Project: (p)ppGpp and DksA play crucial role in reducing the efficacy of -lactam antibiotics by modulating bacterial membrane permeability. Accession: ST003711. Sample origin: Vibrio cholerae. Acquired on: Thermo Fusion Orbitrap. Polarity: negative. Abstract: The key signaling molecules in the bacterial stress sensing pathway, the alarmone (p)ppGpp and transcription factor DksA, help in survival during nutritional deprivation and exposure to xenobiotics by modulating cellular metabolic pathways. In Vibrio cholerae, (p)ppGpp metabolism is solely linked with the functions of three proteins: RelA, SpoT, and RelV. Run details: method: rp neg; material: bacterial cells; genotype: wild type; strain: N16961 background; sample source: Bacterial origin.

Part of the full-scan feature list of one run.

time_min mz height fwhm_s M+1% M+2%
5.33 185.0454 3.3e3 11 - -
5.33 167.8366 3.2e3 9 - -
5.36 128.9594 2.8e4 281 - -
5.36 324.9427 5.5e3 154 - -
5.36 196.0107 5.1e3 20 - -
5.36 139.0399 4.3e3 12 - -
5.36 243.8995 4.3e3 82 - -
5.36 433.8368 3.8e3 21 - -
5.36 163.8468 3.8e3 20 - -
5.36 323.9005 3.7e3 20 - -
5.36 133.0141 3.4e3 57 - -
5.36 141.0186 3.3e3 16 - -
5.39 91.0145 1.4e4 23 - -
5.39 292.1305 1.0e4 5 - -
5.39 91.2349 5.8e3 18 - -
5.39 101.9408 5.4e3 36 - -
5.39 275.9188 4.3e3 62 - -
5.39 112.9706 2.8e3 34 - -
5.42 403.5559 1.1e4 28 - -
5.42 267.0100 4.1e3 73 - -
5.42 76.9878 3.6e3 21 - -
5.45 227.1038 1.5e4 5 - -
5.45 134.9878 3.1e3 18 - -
5.45 104.9278 3.0e3 14 - -
5.45 213.8732 3.0e3 16 - -
5.45 153.0556 2.6e3 19 - -
5.48 229.1559 1.1e4 7 - -
5.48 118.9924 5.8e3 53 - -
5.48 384.0423 5.8e3 18 - -
5.48 229.9373 5.2e3 30 - -
5.48 249.9050 4.1e3 20 - -
5.48 88.0120 3.1e3 27 - -
5.51 181.0506 3.3e4 9 - -
5.51 316.1516 2.0e4 5 - -
5.51 515.2473 8.0e3 12 - -
5.51 174.8284 3.8e3 18 - -
5.54 145.0505 2.8e4 44 - -
5.54 726.2131 2.2e4 9 37 -
5.54 558.0549 1.1e4 11 - -
5.54 367.0520 4.9e3 14 - -
5.54 333.8650 2.3e3 11 - -
5.57 125.0242 5.2e3 14 - -
5.57 240.9109 4.4e3 18 - -
5.57 226.9093 3.5e3 12 - -
5.57 262.9119 3.4e3 28 - -
5.57 310.8578 3.4e3 29 - -
5.57 149.0030 3.3e3 46 - -
5.60 173.5494 5.7e3 23 - -
5.60 302.9912 4.9e3 78 - -
5.60 141.0192 4.0e3 12 - -
5.60 284.9248 3.8e3 20 - -
5.60 85.0293 2.8e3 14 - -
5.63 114.9897 8.3e3 41 - -
5.63 238.9371 4.5e3 202 - -
5.63 187.9343 4.3e3 11 - -
5.63 169.0505 4.3e3 50 - -
5.63 520.8376 4.0e3 30 - -
5.63 385.8800 3.9e3 11 - -
5.63 212.9952 3.8e3 12 - -
5.63 242.8876 3.4e3 11 - -
5.66 360.1779 3.4e4 7 - -
5.66 172.0073 1.7e4 9 - -
5.66 196.0049 1.0e4 9 - -
5.66 421.8837 6.4e3 59 - -
5.66 91.2349 6.2e3 16 - -
5.66 297.0164 4.3e3 7 - -
5.66 352.9122 4.0e3 20 - -
5.66 271.8350 3.7e3 32 - -
5.66 159.9818 3.6e3 21 - -
5.66 320.9038 3.4e3 46 - -
5.66 219.8627 3.3e3 29 - -
5.66 475.8375 3.2e3 32 - -
5.66 246.9264 3.0e3 11 - -
5.66 343.8675 2.8e3 23 - -
5.69 117.0191 3.3e4 34 - -
5.69 104.9537 2.4e4 126 - -
5.69 416.8469 4.5e3 44 - -
5.69 168.9489 4.0e3 108 - -
5.69 199.0976 3.5e3 27 - -
5.69 131.9441 3.2e3 23 - -
5.69 256.8221 3.1e3 9 - -
5.72 151.0399 5.5e3 14 - -
5.72 270.0985 5.3e3 9 - -
5.72 304.9091 4.0e3 46 - -
5.72 382.5506 3.5e3 16 - -
5.72 277.0118 3.4e3 11 - -
5.75 192.9589 3.9e3 28 - -
5.75 143.1076 2.9e3 14 - -
5.75 104.9279 2.4e3 13 - -
5.78 100.0038 4.6e3 78 - -
5.78 460.8560 4.1e3 41 - -
5.78 243.9470 3.4e3 23 - -
5.78 139.0399 2.7e3 12 - -
5.81 115.9205 3.6e4 170 - -
5.81 91.0142 2.2e4 25 - -
5.81 175.0975 1.8e4 5 - -
5.81 298.1774 1.2e4 7 - -
5.81 790.0666 9.2e3 9 - -
5.81 88.9879 4.5e3 21 - -
5.81 188.9980 3.2e3 23 - -
5.81 111.0086 2.9e3 14 - -
5.84 130.0508 1.2e4 347 - -
5.84 159.1025 5.5e3 195 - -
5.84 191.0136 4.5e3 89 - -
5.84 94.9948 4.4e3 57 - -
5.84 317.0068 2.8e3 9 - -
5.87 197.0431 1.9e4 7 - -
5.87 90.9931 1.6e4 32 - -
5.87 112.9995 1.4e4 12 - -
5.87 149.0242 5.1e3 144 - -
5.87 174.8278 3.4e3 14 - -
5.90 91.2347 5.4e3 14 - -
5.90 433.8369 4.0e3 21 - -
5.90 181.9767 3.4e3 16 - -
5.90 112.0038 3.1e3 27 - -
5.90 142.9924 3.1e3 28 - -
5.90 236.9993 3.1e3 14 - -
5.90 403.8788 2.8e3 20 - -
5.90 135.0504 2.6e3 23 - -
5.90 155.0349 2.2e3 11 - -
5.93 273.0342 5.6e3 7 - -
5.93 225.9267 4.6e3 158 - -
5.93 508.8765 4.3e3 46 - -
5.93 209.9490 4.2e3 32 - -
5.93 240.9110 4.1e3 32 - -
5.93 342.8778 2.4e3 12 - -
5.95 137.0243 2.3e4 11 - -
5.95 146.9614 1.8e4 30 - -
5.95 184.0696 1.0e4 19 - -
5.95 282.9410 5.1e3 32 - -
5.95 122.8940 3.6e3 50 - -
5.95 254.9899 3.4e3 11 - -
5.95 456.8788 3.3e3 30 - -
5.98 385.8801 4.5e3 11 - -
5.98 606.6548 3.9e3 11 - -
5.98 323.9005 3.8e3 19 - -
5.98 141.0184 3.2e3 14 - -
5.98 150.9467 3.0e3 18 - -
5.98 127.0020 2.9e3 12 - -
6.01 269.0669 1.6e4 7 - -
6.01 182.8966 1.1e4 163 - -
6.01 90.9955 1.0e4 7 - -
6.01 214.9535 4.6e3 53 - -
6.01 228.9030 4.5e3 55 - -
6.01 248.9221 4.2e3 14 - -
6.01 263.9555 3.9e3 78 - -
6.01 76.0119 3.8e3 25 - -
6.01 200.9980 3.6e3 41 - -
6.01 88.0120 3.6e3 28 - -
6.01 386.8595 3.3e3 16 - -
6.01 140.0351 3.1e3 18 - -
6.04 139.0763 3.1e4 16 - -
6.04 232.1192 1.4e4 7 - -
6.04 162.9398 4.8e3 103 - -
6.04 174.8288 4.4e3 30 - -
6.04 372.9018 3.9e3 16 - -
6.04 486.9032 3.7e3 23 - -
6.04 342.9478 3.4e3 27 - -
6.04 187.8735 3.2e3 27 - -
6.07 208.9365 8.4e3 48 - -
6.07 440.8898 5.0e3 28 - -
6.07 356.9199 4.4e3 18 - -
6.07 147.9399 4.2e3 30 - -
6.07 272.9805 4.2e3 67 - -
6.07 268.0441 4.2e3 19 - -
6.07 617.2269 3.3e3 32 - -
6.07 182.9547 3.1e3 14 - -
6.10 91.0145 1.9e4 18 - -
6.10 259.1302 1.2e4 7 - -
6.10 192.9934 9.1e3 179 - -
6.10 193.0354 3.9e3 30 - -
6.10 428.8715 3.3e3 41 - -
6.10 192.9326 3.0e3 12 - -
6.13 91.2347 7.1e3 34 - -
6.13 177.0404 4.3e3 101 - -
6.13 365.8837 4.0e3 23 - -
6.13 119.9074 3.3e3 16 - -
6.16 128.9594 3.0e4 44 - -
6.16 279.8667 4.1e3 12 - -
6.16 222.9497 4.0e3 14 - -
6.16 226.9092 3.7e3 23 - -
6.16 241.8992 3.5e3 39 - -
6.16 324.8811 3.4e3 18 - -
6.16 166.8330 3.2e3 14 - -
6.16 179.0560 2.8e3 14 - -
6.19 90.9931 1.9e4 18 - -
6.19 210.9497 9.4e3 237 - -
6.19 306.9242 3.4e3 76 - -
6.19 146.0457 3.0e3 25 - -
6.22 96.9694 3.0e4 23 - -
6.22 197.0431 2.6e4 7 - -
6.22 214.0333 1.0e4 7 - -
6.22 114.0195 6.3e3 87 - -
6.22 191.9290 5.7e3 168 - -
6.22 201.0769 5.6e3 16 - -
6.22 242.9760 3.7e3 46 - -
6.22 229.9373 3.6e3 37 - -
6.25 511.8530 5.1e3 85 - -
6.25 173.1182 4.2e3 105 - -
6.25 141.0192 3.8e3 18 - -
6.25 262.9119 3.3e3 48 - -
6.25 230.9001 3.2e3 14 - -
6.25 537.8275 2.9e3 30 - -
6.25 209.9491 2.8e3 9 - -
6.25 136.0402 2.5e3 16 - -
6.25 303.8961 2.5e3 18 - -
6.28 598.1611 1.3e4 7 74 -
6.28 113.0606 5.8e3 165 - -
6.28 344.9115 3.6e3 23 - -
6.28 453.8675 3.6e3 21 - -
6.28 174.8649 3.4e3 28 - -
6.31 91.0144 1.5e4 18 - -
6.31 177.9569 1.1e4 223 - -
6.31 191.9318 7.1e3 128 - -
6.31 172.0978 6.6e3 7 - -
6.31 199.0976 5.9e3 73 - -
6.31 469.8400 4.8e3 43 - -
6.31 193.9519 4.8e3 55 - -
6.31 111.0086 4.1e3 55 - -
6.34 324.9428 3.9e3 35 - -
6.34 101.9336 3.9e3 37 - -
6.34 349.9124 3.4e3 21 - -
6.34 122.0327 3.3e3 23 - -
6.34 146.9878 3.0e3 12 - -
6.37 90.9950 1.2e4 27 - -
6.37 453.0821 6.2e3 9 - -
6.37 250.8843 4.1e3 53 - -
6.37 134.9878 4.1e3 12 - -
6.37 179.9811 3.3e3 34 - -
6.37 226.9093 3.3e3 9 - -
6.40 115.0147 4.7e3 66 - -
6.40 73.0293 3.9e3 64 - -
6.40 149.0030 3.6e3 12 - -
6.40 498.9161 3.1e3 7 - -
6.43 91.2350 7.4e3 14 - -
6.43 90.7729 7.3e3 39 - -
6.43 256.8934 3.7e3 19 - -
6.43 184.9503 3.6e3 12 - -
6.43 333.8650 3.3e3 51 - -
6.43 187.9344 3.2e3 44 - -
6.43 200.0632 3.2e3 14 - -
6.43 381.8683 2.9e3 12 - -
6.46 520.8375 4.6e3 25 - -
6.46 304.9092 3.9e3 99 - -
6.46 76.9878 3.7e3 16 - -
6.46 667.8587 3.4e3 18 - -
6.46 656.8857 3.4e3 14 - -
6.46 161.8498 3.0e3 11 - -
6.46 433.8369 2.9e3 11 - -
6.46 615.8445 2.9e3 12 - -
6.46 233.0044 2.9e3 9 - -
6.49 270.9709 7.1e3 78 - -
6.49 174.8283 5.0e3 25 - -
6.49 325.9012 4.0e3 27 - -
6.49 176.9602 3.9e3 55 - -
6.49 403.8788 3.9e3 46 - -
6.49 185.1183 3.4e3 16 - -
6.49 386.8599 3.2e3 30 - -
6.49 456.8788 3.2e3 11 - -
6.52 88.0038 1.2e4 370 - -
6.52 201.8893 5.0e3 156 - -
6.52 460.8560 4.4e3 71 - -
6.52 112.0038 4.1e3 18 - -
6.52 480.8865 3.9e3 27 - -
6.52 428.8715 3.8e3 14 - -
6.52 254.9266 3.0e3 34 - -
6.55 100.9334 2.8e4 177 - -
6.55 136.8630 1.1e4 9 - -
6.55 143.8650 4.9e3 67 - -
6.55 392.8685 4.3e3 18 - -
6.55 153.8998 4.0e3 60 - -
6.55 313.8808 4.0e3 44 - -
6.55 135.0504 3.9e3 11 - -
6.55 179.0349 3.9e3 73 - -
6.55 330.8993 3.3e3 12 - -
6.55 122.8940 2.9e3 16 - -
6.57 90.9955 1.3e4 48 - -
6.57 181.9765 4.5e3 46 - -
6.57 267.0099 3.9e3 11 - -
6.57 203.8863 3.4e3 66 - -
6.57 219.8627 2.9e3 9 - -
6.60 117.0192 3.3e4 167 - -
6.60 114.9897 9.9e3 73 - -
6.60 219.9516 6.4e3 60 - -
6.60 223.9630 4.4e3 16 - -
6.60 223.8396 4.0e3 12 - -
6.60 324.9082 3.3e3 34 - -
6.60 310.8578 2.6e3 16 - -
6.63 91.0136 1.1e4 11 - -
6.63 332.1617 6.6e3 7 - -
6.63 153.0192 6.3e3 9 - -
6.63 130.9575 3.3e3 21 - -
6.63 234.9119 3.2e3 27 - -
6.63 133.0140 3.2e3 12 - -
6.63 204.9246 3.0e3 18 - -
6.63 91.0555 2.9e3 23 - -
6.66 163.0400 1.7e4 18 - -
6.66 453.0820 9.2e3 7 - -
6.66 521.8548 4.3e3 53 - -
6.66 134.8945 4.3e3 46 - -
6.66 644.8506 3.0e3 12 - -
6.66 125.0243 2.9e3 12 - -
6.69 159.9818 3.9e3 37 - -
6.69 147.9393 3.4e3 19 - -
6.72 96.9694 2.9e4 110 - -
6.72 91.0144 2.2e4 19 - -
6.72 471.2101 1.1e4 7 - -
6.72 468.8969 5.2e3 170 - -
6.72 248.9220 3.6e3 53 - -
6.72 222.9501 3.5e3 19 - -
6.72 113.0003 3.5e3 27 - -
6.72 588.8254 3.2e3 25 - -
6.72 181.0717 3.1e3 19 - -
6.75 159.0662 3.4e4 11 - -
6.75 113.0242 1.5e4 498 - -
6.75 326.2088 9.7e3 5 - -
6.75 136.8630 9.1e3 16 - -
6.75 596.6673 6.3e3 21 - -
6.75 192.9589 3.8e3 39 - -
6.75 142.9750 3.6e3 23 - -
6.75 235.8583 3.6e3 18 - -
6.78 141.0556 2.6e4 25 - -
6.78 104.9537 2.5e4 62 - -
6.78 152.9784 2.0e4 183 - -
6.78 112.9991 2.0e4 167 - -
6.78 388.8741 6.7e3 117 - -
6.78 572.8525 4.4e3 37 - -
6.78 151.0399 3.6e3 19 - -
6.78 617.2259 3.5e3 50 - -
6.78 417.8999 3.3e3 18 - -
6.78 136.0402 3.1e3 23 - -
6.78 485.8871 2.8e3 16 - -
6.78 88.9879 2.6e3 23 - -
6.81 150.9467 4.3e3 25 - -
6.81 233.0043 4.1e3 9 - -
6.84 90.9929 1.8e4 37 - -
6.84 438.8741 5.4e3 51 - -
6.84 492.8989 3.9e3 21 - -
6.87 213.0769 5.6e3 12 - -
6.87 91.2346 4.7e3 50 - -
6.87 174.8287 4.6e3 23 - -
6.87 124.0402 4.3e3 44 - -
6.87 344.9116 4.1e3 14 - -
6.87 110.9849 2.5e3 14 - -
6.90 91.0116 1.3e4 18 - -
6.90 157.0505 1.2e4 71 - -
6.90 344.1829 1.0e4 12 - -
6.90 136.8629 7.9e3 18 - -
6.90 203.9367 4.5e3 32 - -
6.90 410.8649 3.7e3 9 - -
6.90 173.1182 3.4e3 18 - -
6.93 413.2046 5.5e3 9 - -
6.93 138.9067 4.1e3 28 - -
6.93 209.9491 3.7e3 18 - -
6.96 158.0822 1.6e4 414 - -
6.96 154.0145 1.4e4 11 - -
6.96 343.8937 1.0e4 209 - -
6.96 280.9384 9.6e3 78 - -
6.96 115.0147 4.5e3 57 - -
6.96 428.8715 3.6e3 14 - -
6.96 113.9260 2.9e3 11 - -
6.99 516.2677 1.5e4 5 - -
6.99 215.0925 3.9e3 14 - -
6.99 254.9392 3.5e3 39 - -
6.99 322.8932 3.4e3 19 - -
6.99 125.0242 3.2e3 9 - -
6.99 243.8995 2.7e3 16 - -
7.02 140.9860 1.3e4 300 - -
7.02 179.0349 4.4e3 23 - -
7.02 201.1133 3.9e3 18 - -
7.02 275.9189 3.8e3 16 - -
7.02 146.0457 3.1e3 18 - -
7.05 422.1572 1.8e4 5 - -
7.05 289.8858 5.9e3 16 - -
7.05 234.9119 4.7e3 18 - -
7.05 320.9533 3.2e3 14 - -
7.08 165.0192 2.4e4 12 - -
7.08 578.8693 4.7e3 39 - -
7.08 229.9373 4.3e3 35 - -
7.08 184.9503 4.0e3 27 - -
7.08 223.8396 3.4e3 21 - -
7.11 155.0712 6.9e3 25 - -
7.11 91.2351 6.0e3 7 - -
7.11 349.9121 3.5e3 12 - -
7.11 325.9013 3.2e3 16 - -
7.14 374.2218 1.1e4 7 - -
7.14 411.1079 1.0e4 5 - -
7.14 320.8865 1.0e4 282 - -
7.14 279.8667 4.2e3 41 - -
7.14 333.8650 3.3e3 9 - -
7.14 420.8412 3.2e3 21 - -
7.16 401.2407 2.4e4 7 - -
7.16 330.2037 6.4e3 12 - -
7.16 204.9246 4.6e3 16 - -
7.16 211.0613 4.1e3 7 - -
7.16 178.9937 4.1e3 14 - -
7.16 158.0458 3.1e3 11 - -
7.16 102.9885 2.4e3 12 - -
7.19 168.9893 2.5e4 103 - -
7.19 207.0122 1.9e4 11 - -
